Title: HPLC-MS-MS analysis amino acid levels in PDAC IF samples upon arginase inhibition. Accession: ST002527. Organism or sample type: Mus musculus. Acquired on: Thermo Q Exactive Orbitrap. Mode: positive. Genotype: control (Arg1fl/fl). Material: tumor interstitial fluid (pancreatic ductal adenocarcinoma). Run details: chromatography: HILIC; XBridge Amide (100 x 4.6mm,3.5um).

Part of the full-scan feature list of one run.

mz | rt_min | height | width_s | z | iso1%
185.134 | 12.11 | 2.1e5 | 24 | - | -
133.105 | 12.11 | 2.0e5 | 6 | - | -
96.928 | 12.11 | 3.4e4 | 12 | - | -
122.105 | 12.11 | 3.0e4 | 10 | - | -
147.119 | 12.14 | 2.1e5 | 31 | - | -
207.050 | 12.14 | 1.5e5 | 33 | - | -
90.094 | 12.14 | 1.5e5 | 42 | - | -
176.116 | 12.14 | 1.4e5 | 25 | - | -
185.138 | 12.14 | 1.0e5 | 28 | - | -
189.167 | 12.14 | 9.2e4 | 16 | - | -
130.091 | 12.14 | 6.8e4 | 27 | - | -
140.064 | 12.14 | 6.0e4 | 12 | - | -
358.184 | 12.14 | 5.8e4 | 23 | - | -
359.238 | 12.14 | 5.5e4 | 24 | - | -
223.024 | 12.14 | 4.9e4 | 34 | - | -
183.120 | 12.14 | 4.3e4 | 24 | - | -
143.118 | 12.14 | 4.0e4 | 43 | - | -
175.129 | 12.14 | 3.9e4 | 22 | - | -
147.131 | 12.14 | 3.6e4 | 12 | - | -
147.101 | 12.14 | 3.5e4 | 15 | - | -
253.095 | 12.14 | 3.3e4 | 24 | - | -
84.081 | 12.16 | 6.8e5 | 27 | - | -
184.130 | 12.16 | 4.9e5 | 30 | - | -
207.109 | 12.16 | 4.0e5 | 34 | - | -
187.131 | 12.16 | 1.6e5 | 30 | - | -
191.076 | 12.16 | 1.4e5 | 33 | - | -
149.117 | 12.16 | 1.3e5 | 30 | - | -
175.127 | 12.16 | 9.7e4 | 30 | - | -
245.081 | 12.16 | 7.7e4 | 34 | - | -
199.001 | 12.16 | 6.8e4 | 122 | - | -
140.052 | 12.16 | 6.2e4 | 36 | - | -
163.107 | 12.16 | 5.7e4 | 33 | - | -
149.120 | 12.16 | 4.9e4 | 24 | - | -
112.076 | 12.16 | 4.3e4 | 45 | - | -
139.123 | 12.16 | 4.2e4 | 15 | - | -
144.138 | 12.16 | 4.0e4 | 25 | - | -
368.132 | 12.16 | 3.1e4 | 13 | - | -
197.100 | 12.19 | 1.4e5 | 33 | - | -
147.092 | 12.19 | 5.2e4 | 25 | - | -
155.118 | 12.19 | 4.0e4 | 36 | - | -
147.133 | 12.19 | 3.9e4 | 18 | - | -
420.318 | 12.19 | 3.5e4 | 7 | - | -
147.108 | 12.21 | 2.2e5 | 18 | - | -
122.093 | 12.21 | 9.7e4 | 10 | - | -
175.111 | 12.21 | 9.6e4 | 30 | - | -
190.157 | 12.21 | 9.3e4 | 19 | - | -
155.122 | 12.21 | 7.7e4 | 22 | - | -
175.112 | 12.21 | 7.4e4 | 13 | - | -
185.158 | 12.21 | 3.7e4 | 7 | - | -
219.081 | 12.21 | 3.2e4 | 22 | - | -
223.083 | 12.24 | 3.6e5 | 34 | - | -
177.109 | 12.24 | 5.3e4 | 24 | - | -
185.141 | 12.24 | 5.0e4 | 27 | - | -
185.098 | 12.24 | 4.9e4 | 34 | - | -
245.065 | 12.24 | 4.6e4 | 40 | - | -
181.170 | 12.24 | 3.1e4 | 9 | - | -
162.125 | 12.26 | 4.3e4 | 24 | - | -
176.092 | 12.26 | 3.7e4 | 19 | - | -
99.092 | 12.26 | 3.6e4 | 37 | - | -
60.045 | 12.28 | 8.8e5 | 56 | - | -
369.249 | 12.28 | 5.5e5 | 22 | 1 | 24
144.102 | 12.28 | 1.6e5 | 33 | - | -
211.273 | 12.28 | 1.4e5 | 103 | - | -
228.232 | 12.28 | 6.6e4 | 112 | - | -
161.135 | 12.28 | 3.7e4 | 10 | - | -
288.131 | 12.28 | 3.5e4 | 31 | - | -
167.048 | 12.28 | 3.4e4 | 64 | - | -
273.978 | 12.28 | 3.3e4 | 51 | - | -
195.113 | 12.28 | 3.1e4 | 16 | - | -
129.055 | 12.28 | 3.0e4 | 133 | - | -
80.049 | 12.31 | 8.1e4 | 57 | - | -
89.091 | 12.31 | 3.4e4 | 24 | - | -
205.035 | 12.33 | 3.2e4 | 53 | - | -
140.091 | 12.36 | 4.6e4 | 12 | - | -
185.120 | 12.38 | 1.6e5 | 9 | - | -
206.077 | 12.38 | 3.1e4 | 99 | - | -
151.625 | 12.41 | 3.1e4 | 27 | - | -
147.078 | 12.44 | 7.9e4 | 40 | - | -
141.114 | 12.44 | 5.7e4 | 15 | - | -
320.004 | 12.44 | 3.2e4 | 30 | - | -
176.139 | 12.46 | 4.3e4 | 41 | - | -
148.116 | 12.48 | 8.4e5 | 17 | - | -
209.128 | 12.51 | 4.7e4 | 26 | - | -
325.160 | 12.56 | 1.9e5 | 26 | 1 | 15
184.066 | 12.56 | 7.4e4 | 32 | - | -
147.108 | 12.56 | 5.7e4 | 11 | - | -
243.099 | 12.58 | 3.6e4 | 61 | - | -
142.948 | 12.61 | 7.5e4 | 109 | - | -
138.116 | 12.61 | 3.2e4 | 48 | - | -
123.055 | 12.69 | 8.2e5 | 18 | - | -
140.143 | 12.71 | 4.8e4 | 58 | - | -
122.082 | 12.76 | 5.7e5 | 6 | - | -
193.155 | 12.76 | 5.8e4 | 18 | - | -
175.144 | 12.79 | 8.8e5 | 26 | 1 | 8
147.078 | 12.79 | 7.9e4 | 31 | - | -
122.080 | 12.79 | 5.8e4 | 24 | - | -
251.199 | 12.87 | 6.6e4 | 52 | - | -
122.089 | 12.89 | 3.3e4 | 15 | - | -
74.060 | 12.92 | 7.8e5 | 27 | - | -
81.045 | 12.97 | 7.4e5 | 15 | - | -
123.055 | 13.04 | 7.2e5 | 16 | - | -
298.187 | 13.07 | 8.7e4 | 45 | - | -
287.252 | 13.07 | 3.3e4 | 69 | - | -
74.060 | 13.17 | 8.0e5 | 13 | - | -
132.077 | 13.17 | 2.9e5 | 6 | - | -
159.149 | 13.20 | 9.5e4 | 59 | - | -
155.087 | 13.20 | 7.1e4 | 61 | - | -
123.055 | 13.28 | 6.7e5 | 11 | - | -
119.118 | 13.30 | 4.1e4 | 28 | - | -
206.152 | 13.40 | 2.7e5 | 28 | - | -
210.196 | 13.40 | 4.5e4 | 81 | - | -
140.103 | 13.46 | 4.5e4 | 35 | - | -
146.171 | 13.56 | 3.1e4 | 11 | - | -
206.653 | 13.58 | 5.9e4 | 28 | - | -
146.171 | 13.66 | 3.7e4 | 26 | - | -
346.331 | 13.74 | 3.7e5 | 37 | 1 | 20
372.346 | 13.74 | 5.2e4 | 37 | - | -
344.315 | 13.74 | 3.6e4 | 34 | - | -
117.113 | 13.84 | 1.5e5 | 35 | - | -
318.300 | 13.84 | 6.8e4 | 37 | - | -
81.045 | 13.86 | 8.4e5 | 12 | - | -
173.128 | 13.86 | 6.8e5 | 248 | - | -
123.055 | 13.86 | 6.7e5 | 15 | - | -
287.252 | 13.86 | 3.9e4 | 37 | - | -
74.060 | 13.89 | 8.3e5 | 71 | - | -
123.055 | 14.15 | 6.7e5 | 11 | - | -
123.055 | 14.33 | 5.9e5 | 9 | - | -
83.063 | 14.35 | 3.1e4 | 26 | - | -
488.357 | 14.61 | 3.7e4 | 78 | - | -
444.331 | 14.63 | 4.7e4 | 77 | - | -
74.060 | 14.66 | 8.1e5 | 17 | - | -
101.071 | 14.66 | 4.4e5 | 109 | - | -
123.055 | 14.78 | 5.9e5 | 14 | - | -
